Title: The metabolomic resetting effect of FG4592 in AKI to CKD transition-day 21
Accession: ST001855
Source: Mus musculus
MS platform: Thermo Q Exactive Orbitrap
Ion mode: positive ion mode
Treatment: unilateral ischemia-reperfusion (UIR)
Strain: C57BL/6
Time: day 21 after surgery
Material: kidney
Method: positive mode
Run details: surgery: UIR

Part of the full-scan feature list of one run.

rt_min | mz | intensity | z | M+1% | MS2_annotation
1.30 | 133.1 | 7.2e6 | - | - |
1.33 | 147.1 | 3.2e7 | 1 | 14 |
1.33 | 301.1 | 1.7e7 | 1 | 17 |
1.33 | 191.1 | 7.9e6 | - | - |
1.33 | 207.1 | 6.3e6 | - | - |
1.35 | 242.9 | 3.3e7 | - | - |
1.35 | 227.0 | 1.8e7 | 1 | 3 |
1.35 | 317.1 | 1.7e7 | 1 | 17 |
1.35 | 175.1 | 1.3e7 | 1 | 4 |
1.35 | 274.9 | 1.3e7 | - | - |
1.35 | 91.0 | 9.5e6 | - | - |
1.35 | 190.9 | 8.0e6 | - | - |
1.35 | 394.9 | 7.6e6 | - | - |
1.35 | 130.1 | 6.4e6 | - | - |
1.35 | 326.9 | 6.0e6 | - | - |
1.35 | 410.8 | 5.8e6 | - | - |
1.35 | 174.9 | 5.5e6 | 1 | 10 |
1.35 | 378.9 | 5.4e6 | 1 | 7 |
1.35 | 159.0 | 5.4e6 | - | - |
1.35 | 107.0 | 5.3e6 | - | - |
1.35 | 310.9 | 4.6e6 | 1 | 5 |
1.38 | 120.1 | 5.1e7 | 1 | 2 | C5H14NO2+
1.38 | 156.1 | 2.1e7 | 1 | 7 | C6H9N3O2 [M+H]+
1.38 | 197.1 | 6.9e6 | - | - |
1.38 | 235.1 | 6.1e6 | - | - |
1.38 | 124.9 | 5.2e6 | - | - |
1.38 | 176.1 | 4.9e6 | - | - |
1.38 | 174.9 | 4.9e6 | 1 | 12 |
1.38 | 342.9 | 4.2e6 | - | - |
1.40 | 262.1 | 2.7e7 | 1 | 14 |
1.40 | 198.1 | 1.4e7 | - | - |
1.40 | 164.0 | 7.4e6 | - | - |
1.40 | 246.1 | 7.0e6 | - | - | C8H17NNaO6+
1.40 | 192.1 | 6.3e6 | 1 | 20 |
1.40 | 142.0 | 5.7e6 | - | - |
1.40 | 150.0 | 5.3e6 | - | - |
1.42 | 175.1 | 1.2e8 | 1 | 3 |
1.42 | 133.1 | 5.4e7 | 1 | 2 |
1.42 | 224.1 | 4.1e7 | - | - | C8H18NO6+
1.42 | 147.1 | 3.4e7 | - | - | Glutamine, C5H10N2O3 [M+H]+
1.42 | 126.0 | 2.6e7 | 1 | 8 | C2H7NO3S [M+H]+
1.42 | 142.0 | 2.1e7 | - | - |
1.42 | 100.1 | 1.7e7 | 1 | 7 |
1.42 | 121.1 | 1.6e7 | 1 | 6 |
1.42 | 203.1 | 1.4e7 | - | - |
1.42 | 337.2 | 1.2e7 | - | - | C12H25N4O7+
1.42 | 90.1 | 1.1e7 | - | - |
1.42 | 241.0 | 9.8e6 | - | - |
1.42 | 192.1 | 7.6e6 | 1 | 16 | C8H18NO4+
1.42 | 206.1 | 6.3e6 | - | - |
1.42 | 88.0 | 6.1e6 | - | - |
1.43 | 134.0 | 7.9e7 | 1 | 5 | C4H8NO4+
1.43 | 220.1 | 3.1e7 | 1 | 10 | C8H14NO6+
1.43 | 238.1 | 1.9e7 | - | - | C8H16NO7+
1.43 | 279.2 | 1.5e7 | 1 | 19 |
1.43 | 185.1 | 1.4e7 | 1 | 11 |
1.43 | 148.1 | 9.7e6 | - | - |
1.43 | 116.0 | 8.5e6 | - | - | C4H6NO3+
1.43 | 148.0 | 7.4e6 | - | - |
1.45 | 104.1 | 3.9e8 | 1 | 6 |
1.45 | 130.0 | 1.5e8 | 1 | 6 |
1.45 | 134.0 | 7.9e7 | 1 | 5 | C4H8NO4+
1.45 | 126.0 | 7.4e7 | 1 | 1 | C2H7NO3S [M+H]+
1.45 | 120.1 | 5.9e7 | 1 | 4 | C4H10NO3+
1.45 | 148.1 | 3.6e7 | - | - |
1.45 | 268.1 | 1.2e7 | 1 | 8 | C9H18NO8+
1.45 | 291.1 | 1.0e7 | 1 | 13 | Argininosuccinic acid, C10H18N4O6 [M+H]+
1.45 | 251.0 | 9.5e6 | 1 | 9 |
1.45 | 133.1 | 8.7e6 | 1 | 11 |
1.45 | 110.0 | 8.1e6 | 1 | 8 |
1.45 | 250.1 | 7.5e6 | - | - |
1.45 | 160.1 | 7.3e6 | - | - |
1.45 | 265.1 | 7.1e6 | 1 | 12 | C12H17N4OS+
1.45 | 116.1 | 7.1e6 | - | - |
1.45 | 295.1 | 6.5e6 | 1 | 22 |
1.45 | 215.1 | 6.3e6 | 1 | 8 |
1.45 | 259.1 | 6.0e6 | 1 | 10 |
1.45 | 252.1 | 5.4e6 | 1 | 21 |
1.47 | 120.1 | 4.8e7 | 1 | 5 | C4H10NO3+
1.47 | 187.1 | 4.7e7 | 1 | 4 |
1.47 | 90.1 | 4.3e7 | - | - |
1.47 | 258.1 | 2.7e7 | 1 | 6 | C8H21NO6P+
1.47 | 162.1 | 2.3e7 | 1 | 8 |
1.47 | 174.1 | 2.0e7 | - | - | C8H16NO3+
1.47 | 288.1 | 1.7e7 | 1 | 10 |
1.47 | 149.0 | 1.5e7 | 1 | 14 |
1.47 | 291.1 | 1.2e7 | 1 | 10 |
1.47 | 302.1 | 6.3e6 | - | - |
1.47 | 295.1 | 5.6e6 | 1 | 26 | C10H19N2O8+
1.47 | 159.1 | 5.6e6 | - | - |
1.49 | 144.1 | 6.5e7 | 1 | 2 | C7H14NO2+
1.49 | 99.0 | 4.2e7 | - | - |
1.49 | 187.1 | 3.3e7 | - | - |
1.49 | 104.1 | 3.0e7 | - | - |
1.49 | 126.0 | 2.2e7 | 1 | 3 | C2H7NO3S [M+H]+
1.49 | 118.1 | 1.9e7 | 1 | 4 |
1.49 | 279.2 | 1.7e7 | 1 | 16 |
1.49 | 435.1 | 1.6e7 | - | - |
1.49 | 270.1 | 1.6e7 | 1 | 8 |
1.49 | 102.1 | 1.4e7 | 1 | 6 |
1.49 | 131.1 | 7.5e6 | - | - |
1.49 | 84.0 | 6.4e6 | - | - |
1.49 | 234.1 | 6.1e6 | - | - | C9H16NO6+
1.49 | 291.1 | 5.9e6 | 1 | 22 | Argininosuccinic acid, C10H18N4O6 [M+H]+
1.49 | 145.1 | 5.4e6 | - | - |
1.49 | 252.1 | 4.8e6 | 1 | 23 |
1.51 | 144.1 | 2.7e8 | 1 | 8 | C7H14NO2+
1.51 | 99.0 | 4.8e7 | - | - |
1.51 | 104.1 | 2.1e7 | - | - |
1.51 | 145.1 | 2.1e7 | 1 | 16 |
1.51 | 288.1 | 1.2e7 | 1 | 13 |
1.51 | 163.1 | 1.2e7 | 1 | 8 |
1.51 | 309.1 | 1.1e7 | 1 | 16 | C11H21N2O8+
1.51 | 302.1 | 7.1e6 | - | - | C8H16NO9S+
1.51 | 193.2 | 6.3e6 | - | - |
1.51 | 127.0 | 4.8e6 | - | - |
1.53 | 148.1 | 8.6e7 | 1 | 19 |
1.53 | 261.2 | 9.8e6 | - | - |
1.53 | 145.0 | 7.6e6 | - | - |
1.53 | 160.1 | 6.1e6 | - | - |
1.53 | 282.1 | 6.1e6 | 1 | 5 | C10H20NO8+
1.53 | 114.1 | 5.2e6 | 1 | 9 |
1.55 | 118.1 | 3.6e8 | 1 | 10 |
1.55 | 235.2 | 5.3e7 | - | - |
1.55 | 292.1 | 8.1e6 | 1 | 20 | C11H18NO8+
1.55 | 114.1 | 6.6e6 | 1 | 7 |
1.55 | 237.2 | 6.5e6 | 1 | 13 |
1.55 | 176.1 | 4.1e6 | - | - |
1.58 | 100.1 | 3.3e7 | 1 | 5 |
1.58 | 310.1 | 3.2e7 | 1 | 11 |
1.58 | 144.1 | 3.2e7 | - | - | C7H14NO2+
1.58 | 113.0 | 2.1e7 | 1 | 3 |
1.58 | 279.2 | 1.9e7 | - | - |
1.58 | 149.0 | 1.8e7 | 1 | 10 |
1.58 | 130.0 | 1.5e7 | 1 | 11 |
1.58 | 196.1 | 1.1e7 | 1 | 6 | C6H14NO4S+
1.58 | 249.2 | 8.7e6 | - | - |
1.58 | 266.1 | 6.5e6 | 1 | 10 | C10H20NO7+
1.60 | 138.1 | 1.3e7 | - | - |
1.60 | 324.1 | 1.3e7 | 1 | 10 | C11H18NO10+
1.60 | 179.0 | 9.6e6 | - | - |
1.60 | 249.2 | 7.7e6 | - | - |
1.60 | 133.1 | 7.1e6 | 1 | 7 |
1.60 | 196.1 | 6.6e6 | 1 | 11 | C6H14NO4S+
1.60 | 204.1 | 4.6e6 | 1 | 12 |
1.60 | 205.1 | 4.2e6 | 1 | 19 |
1.62 | 146.1 | 3.2e7 | 1 | 9 | C7H16NO2+
1.62 | 120.1 | 2.1e7 | 1 | 6 |
1.62 | 236.1 | 1.8e7 | 1 | 4 | C10H22NO5+
1.62 | 138.1 | 1.2e7 | - | - |
1.62 | 143.1 | 1.1e7 | - | - |
1.62 | 251.2 | 7.7e6 | 1 | 10 | C11H27N2O4+
1.62 | 263.2 | 7.5e6 | - | - |
1.62 | 427.1 | 6.3e6 | 1 | 18 |
1.64 | 116.1 | 7.8e8 | 1 | 0 |
1.64 | 132.1 | 1.3e8 | 1 | 7 | C4H10N3O2+
1.64 | 132.1 | 8.6e7 | 1 | 11 |
1.64 | 117.1 | 4.2e7 | 1 | 7 |
1.64 | 162.1 | 3.2e7 | 1 | 5 |
1.64 | 192.1 | 2.3e7 | 1 | 9 |
1.64 | 144.1 | 1.3e7 | - | - |
1.64 | 144.1 | 9.3e6 | - | - |
1.64 | 133.1 | 5.1e6 | 1 | 10 |
1.64 | 135.1 | 4.7e6 | 1 | 13 |
1.66 | 117.1 | 1.5e7 | - | - |
1.66 | 162.1 | 1.5e7 | 1 | 12 |
1.66 | 152.1 | 5.9e6 | - | - |
1.66 | 204.1 | 4.6e6 | - | - |
1.68 | 116.1 | 6.9e7 | 1 | 2 |
1.68 | 190.1 | 2.7e7 | - | - |
1.68 | 144.1 | 1.8e7 | - | - |
1.68 | 130.0 | 8.6e6 | 1 | 6 |
1.68 | 280.1 | 8.3e6 | 1 | 26 |
1.68 | 148.1 | 8.1e6 | - | - |
1.68 | 162.1 | 6.0e6 | 1 | 20 |
1.68 | 307.2 | 5.3e6 | 1 | 16 |
1.68 | 144.1 | 4.9e6 | - | - |
1.71 | 134.0 | 5.6e7 | - | - |
1.71 | 100.1 | 2.9e7 | 1 | 5 |
1.71 | 149.0 | 2.2e7 | - | - |
1.71 | 279.2 | 2.1e7 | 1 | 18 |
1.71 | 230.1 | 1.8e7 | - | - |
1.71 | 174.1 | 1.3e7 | - | - |
1.71 | 190.1 | 1.1e7 | - | - |
1.71 | 431.0 | 5.4e6 | 1 | 13 |
1.71 | 277.2 | 4.6e6 | - | - |
1.73 | 158.1 | 6.3e7 | 1 | 4 | C8H16NO2+
1.73 | 134.0 | 3.1e7 | - | - |
1.73 | 186.1 | 1.6e7 | - | - | C8H16N3S+
1.73 | 231.1 | 1.5e7 | 1 | 4 |
1.73 | 175.1 | 6.5e6 | 1 | 22 |
1.75 | 100.1 | 3.0e7 | 1 | 5 |
1.75 | 155.1 | 2.1e7 | 1 | 16 | C7H11N2O2+
1.75 | 231.1 | 1.5e7 | 1 | 4 |
1.75 | 175.1 | 1.1e7 | 1 | 13 |
1.75 | 371.1 | 1.0e7 | 1 | 12 | C11H19N2O8S2+
1.75 | 232.1 | 6.6e6 | 1 | 6 |
1.75 | 116.1 | 4.7e6 | 1 | 7 | C6H14NO+
1.78 | 149.0 | 2.2e7 | 1 | 9 |
1.78 | 194.0 | 1.1e7 | 1 | 5 |
1.78 | 278.1 | 7.4e6 | - | - |
1.78 | 130.0 | 7.3e6 | - | - |
1.80 | 100.1 | 3.2e7 | - | - |
1.80 | 259.1 | 5.4e6 | 1 | 9 | C10H15N2O6+
1.80 | 176.1 | 4.8e6 | - | - |
1.80 | 185.1 | 4.4e6 | - | - |
1.82 | 269.0 | 1.4e8 | 1 | 7 | C7H13N2O5S2+
1.82 | 229.1 | 1.4e7 | 1 | 2 |
1.82 | 174.1 | 6.0e6 | - | - | C7H12NO4+
1.82 | 173.1 | 5.1e6 | 1 | 8 |
1.85 | 100.1 | 3.1e7 | 1 | 6 |
1.87 | 203.1 | 2.6e7 | 1 | 2 | C9H19N2O3+
1.89 | 100.1 | 3.2e7 | 1 | 6 |
1.89 | 279.2 | 2.3e7 | - | - |
1.89 | 130.0 | 7.7e6 | - | - |
1.89 | 144.1 | 5.1e6 | 1 | 3 | C7H14NO2+
1.92 | 204.1 | 1.0e7 | 1 | 23 |
1.92 | 204.1 | 4.3e6 | - | - |
1.94 | 149.0 | 2.3e7 | 1 | 9 |
1.94 | 277.1 | 1.2e7 | 1 | 6 | .gamma.-Glutamyl-L-glutamic Acid, C10H16N2O7 [M+H]+
1.94 | 174.1 | 1.1e7 | 1 | 8 |
1.97 | 203.1 | 3.7e7 | 1 | 2 |
1.97 | 118.1 | 8.4e6 | - | - |
1.97 | 194.0 | 6.5e6 | 1 | 7 |
1.99 | 100.1 | 2.9e7 | - | - |
1.99 | 192.0 | 1.1e7 | - | - |
2.02 | 162.1 | 2.8e7 | - | - | Glutamic acid gamma methyl ester, C6H11NO4 [M+H]+
2.02 | 119.1 | 2.5e7 | - | - |
2.02 | 161.1 | 1.6e7 | 1 | 7 |
2.04 | 162.1 | 2.3e7 | 1 | 5 | Glutamic acid gamma methyl ester, C6H11NO4 [M+H]+
2.04 | 136.1 | 8.8e6 | 1 | 10 |
2.06 | 205.1 | 5.2e8 | 1 | 8 |
2.06 | 280.1 | 6.5e7 | 1 | 12 | C11H22NO7+
2.06 | 138.0 | 5.0e7 | 1 | 2 |
2.06 | 176.1 | 4.9e7 | 1 | 6 | C8H18NO3+
2.06 | 130.1 | 1.8e7 | 1 | 16 |
2.06 | 146.1 | 1.3e7 | 1 | 3 |
2.06 | 371.1 | 1.2e7 | - | - |
2.06 | 138.0 | 1.2e7 | 1 | 7 |
2.06 | 247.1 | 6.4e6 | - | - |
2.06 | 119.1 | 5.6e6 | - | - |
2.08 | 137.0 | 1.2e9 | 1 | 0 |
2.08 | 133.0 | 1.2e8 | 1 | 2 | C5H9O2S+
2.08 | 153.0 | 1.1e8 | 1 | 4 |
2.08 | 113.0 | 6.1e7 | 1 | 4 |
2.08 | 130.0 | 5.4e7 | 1 | 2 |
2.08 | 280.1 | 4.9e7 | 1 | 16 | C11H22NO7+
2.08 | 158.1 | 3.5e7 | 1 | 5 |
2.08 | 202.2 | 3.5e7 | 1 | 11 |
2.08 | 146.0 | 3.4e7 | 1 | 2 |
2.08 | 104.1 | 2.5e7 | 1 | 4 | C4H10NS+
2.08 | 151.1 | 2.1e7 | 1 | 4 |
2.08 | 138.0 | 1.7e7 | 1 | 5 |
2.08 | 286.1 | 1.5e7 | 1 | 9 |
2.08 | 198.1 | 1.3e7 | 1 | 11 |
2.08 | 216.1 | 1.2e7 | 1 | 11 |
2.08 | 169.0 | 8.5e6 | 1 | 15 |
2.08 | 184.1 | 8.3e6 | 1 | 16 |
2.08 | 203.1 | 7.5e6 | 1 | 15 |
2.08 | 239.1 | 6.9e6 | - | - |
2.08 | 154.0 | 6.6e6 | 1 | 7 |
2.08 | 248.1 | 6.2e6 | 1 | 9 | CAR 4:0;O, C11H21NO5 [M+H]+
2.08 | 134.0 | 6.0e6 | - | - |
2.08 | 250.1 | 6.0e6 | - | - |
2.08 | 294.1 | 5.0e6 | - | - |
2.08 | 206.0 | 4.7e6 | - | - |
2.08 | 124.0 | 4.5e6 | 1 | 16 |
2.08 | 102.1 | 4.2e6 | - | - |
2.08 | 228.1 | 4.1e6 | 1 | 9 |
2.10 | 137.0 | 5.5e8 | 1 | 0 |
2.10 | 123.1 | 2.5e8 | 1 | 6 |
2.10 | 150.1 | 1.5e8 | 1 | 2 |
2.10 | 153.0 | 9.6e7 | 1 | 5 |
2.10 | 182.1 | 8.5e7 | - | - |
2.10 | 113.0 | 3.7e7 | 1 | 6 |
2.10 | 138.0 | 2.9e7 | 1 | 3 |
2.10 | 165.1 | 1.8e7 | 1 | 18 |
2.10 | 206.1 | 1.3e7 | 1 | 15 |
2.10 | 344.1 | 1.0e7 | 1 | 16 |
2.10 | 104.1 | 8.3e6 | 1 | 12 |
2.10 | 196.1 | 5.1e6 | 1 | 10 | C11H18NO2+
2.12 | 137.0 | 1.3e8 | 1 | 0 |
2.14 | 165.1 | 7.8e7 | 1 | 1 |
2.14 | 100.1 | 3.4e7 | 1 | 1 |
2.14 | 183.1 | 3.4e7 | 1 | 3 |
2.14 | 123.0 | 2.5e7 | 1 | 9 |
2.14 | 149.0 | 2.1e7 | - | - |
2.14 | 147.0 | 1.7e7 | - | - |
2.14 | 166.1 | 8.0e6 | 1 | 5 |
2.16 | 182.1 | 2.1e8 | 1 | 14 |
2.16 | 136.1 | 5.2e7 | 1 | 14 | C8H10NO+
2.16 | 165.1 | 4.7e7 | 1 | 1 |
2.19 | 123.1 | 4.1e7 | 1 | 1 |
2.19 | 149.0 | 2.3e7 | - | - |
2.19 | 268.1 | 1.9e7 | 1 | 2 |
2.19 | 118.1 | 1.2e7 | - | - |
2.19 | 205.1 | 7.5e6 | - | - |
2.21 | 100.1 | 3.2e7 | 1 | 1 |
2.21 | 149.0 | 2.1e7 | - | - |
2.21 | 130.1 | 7.7e6 | 1 | 2 |
2.23 | 268.1 | 2.4e7 | 1 | 9 |
2.26 | 279.2 | 2.1e7 | - | - |
2.26 | 268.1 | 2.1e7 | 1 | 11 |
2.26 | 130.0 | 7.5e6 | 1 | 2 |
2.31 | 149.0 | 2.2e7 | 1 | 11 |
2.31 | 118.1 | 1.1e7 | - | - |
2.33 | 205.1 | 5.8e6 | - | - |
2.36 | 279.2 | 2.5e7 | 1 | 3 |
2.36 | 130.1 | 7.0e6 | 1 | 2 |
2.40 | 100.1 | 3.5e7 | 1 | 1 |
2.40 | 205.1 | 1.1e7 | - | - |
2.40 | 118.1 | 9.2e6 | - | - |
2.43 | 149.0 | 2.5e7 | 1 | 15 |
2.43 | 113.0 | 7.8e6 | 1 | 9 |
2.48 | 279.2 | 2.7e7 | 1 | 19 |
2.48 | 149.0 | 2.6e7 | 1 | 14 |
2.48 | 118.1 | 1.0e7 | 1 | 6 |
2.48 | 150.1 | 5.5e6 | - | - | Methionine, C5H11NO2S [M+H]+
2.50 | 132.1 | 8.4e6 | 1 | 13 |
2.53 | 150.1 | 1.3e7 | 1 | 12 | Methionine, C5H11NO2S [M+H]+
2.53 | 137.0 | 7.9e6 | - | - |
2.55 | 132.1 | 3.7e7 | 1 | 3 |
2.55 | 133.0 | 6.6e6 | 1 | 6 |
2.55 | 294.2 | 6.6e6 | 1 | 15 |
2.57 | 150.1 | 2.1e7 | 1 | 8 |
2.57 | 86.1 | 1.4e7 | 1 | 8 |
2.60 | 150.1 | 1.2e7 | 1 | 14 |
2.62 | 132.1 | 1.0e8 | 1 | 10 |
2.65 | 132.1 | 1.3e8 | 1 | 8 |
2.65 | 86.1 | 2.5e7 | 1 | 6 |
2.65 | 137.0 | 1.8e7 | 1 | 4 |
2.65 | 130.1 | 6.7e6 | 1 | 6 |
2.67 | 132.1 | 1.5e8 | 1 | 7 |
2.67 | 169.0 | 5.4e6 | 1 | 3 |
2.69 | 132.1 | 1.4e8 | 1 | 5 |
2.69 | 137.0 | 1.5e7 | 1 | 4 |
2.74 | 132.1 | 8.7e7 | 1 | 8 |
2.74 | 137.0 | 2.5e7 | 1 | 13 |
2.74 | 86.1 | 2.3e7 | - | - |
2.79 | 137.0 | 5.6e7 | 1 | 1 |
2.79 | 214.1 | 4.5e6 | 1 | 3 | C10H16NO4+
2.81 | 137.0 | 1.0e8 | 1 | 1 |
2.81 | 279.2 | 2.4e7 | - | - |
2.81 | 138.0 | 5.8e6 | 1 | 3 |
2.86 | 137.0 | 1.9e8 | 1 | 0 |
2.86 | 100.1 | 3.6e7 | - | - |
2.86 | 149.0 | 2.3e7 | 1 | 0 |
2.86 | 138.0 | 1.1e7 | 1 | 2 |
2.86 | 130.0 | 8.9e6 | 1 | 8 |
2.94 | 137.0 | 4.0e7 | - | - |
2.94 | 130.0 | 1.9e7 | 1 | 4 |
2.96 | 100.1 | 3.0e7 | - | - |
2.99 | 130.0 | 4.6e7 | 1 | 0 |
2.99 | 149.0 | 2.3e7 | 1 | 9 |
3.01 | 130.0 | 5.7e7 | 1 | 0 |
3.04 | 130.0 | 3.1e7 | 1 | 0 |
3.04 | 132.1 | 2.6e7 | 1 | 7 |
3.04 | 118.1 | 8.7e6 | 1 | 6 |
3.04 | 324.2 | 4.1e6 | - | - | C18H30NO4+
3.06 | 269.1 | 4.9e6 | - | - |
3.09 | 86.1 | 1.7e7 | 1 | 7 |
3.09 | 133.1 | 8.5e6 | 1 | 8 |
3.11 | 149.0 | 2.4e7 | 1 | 1 |
3.14 | 132.1 | 2.0e8 | 1 | 10 |
3.14 | 137.0 | 2.7e7 | 1 | 5 | C5H5N4O+
3.14 | 279.2 | 2.6e7 | - | - |
3.14 | 269.1 | 5.4e6 | 1 | 12 |
3.16 | 132.1 | 2.5e8 | 1 | 8 |
3.16 | 86.1 | 3.1e7 | 1 | 7 |
3.18 | 86.1 | 3.3e7 | 1 | 7 |
3.18 | 153.0 | 1.6e7 | 1 | 1 |
3.21 | 132.1 | 2.8e8 | 1 | 6 |
3.21 | 118.1 | 7.8e6 | - | - |
3.21 | 276.1 | 4.8e6 | 1 | 13 |
3.23 | 279.2 | 2.6e7 | - | - |
3.23 | 137.0 | 2.4e7 | - | - |
3.23 | 294.2 | 1.3e7 | 1 | 11 |
3.23 | 130.1 | 5.7e6 | 1 | 6 |
3.25 | 153.0 | 5.1e7 | 1 | 8 |
3.25 | 276.1 | 5.3e6 | 1 | 12 |
3.28 | 153.0 | 7.8e7 | 1 | 5 |
3.28 | 86.1 | 3.6e7 | - | - |
3.28 | 149.0 | 2.3e7 | 1 | 0 |
3.28 | 137.0 | 1.5e7 | - | - |
3.35 | 279.2 | 2.3e7 | - | - |
3.35 | 153.0 | 1.2e7 | - | - |
3.37 | 100.1 | 3.5e7 | - | - |
3.37 | 149.0 | 2.4e7 | 1 | 2 |
3.40 | 130.0 | 6.5e6 | 1 | 6 |
3.42 | 100.1 | 3.3e7 | 1 | 1 |
3.45 | 279.2 | 2.5e7 | - | - |
3.45 | 149.0 | 2.4e7 | 1 | 2 |
3.47 | 100.1 | 3.4e7 | 1 | 1 |
3.50 | 149.0 | 2.3e7 | 1 | 8 |
3.52 | 113.0 | 6.4e6 | 1 | 11 |
3.52 | 324.2 | 5.0e6 | - | - | C18H30NO4+
3.55 | 118.1 | 6.9e6 | 1 | 6 |
3.57 | 132.1 | 2.8e7 | 1 | 6 | C6H14NO2+
3.57 | 149.0 | 2.5e7 | 1 | 2 |
3.57 | 182.1 | 8.1e6 | - | - |
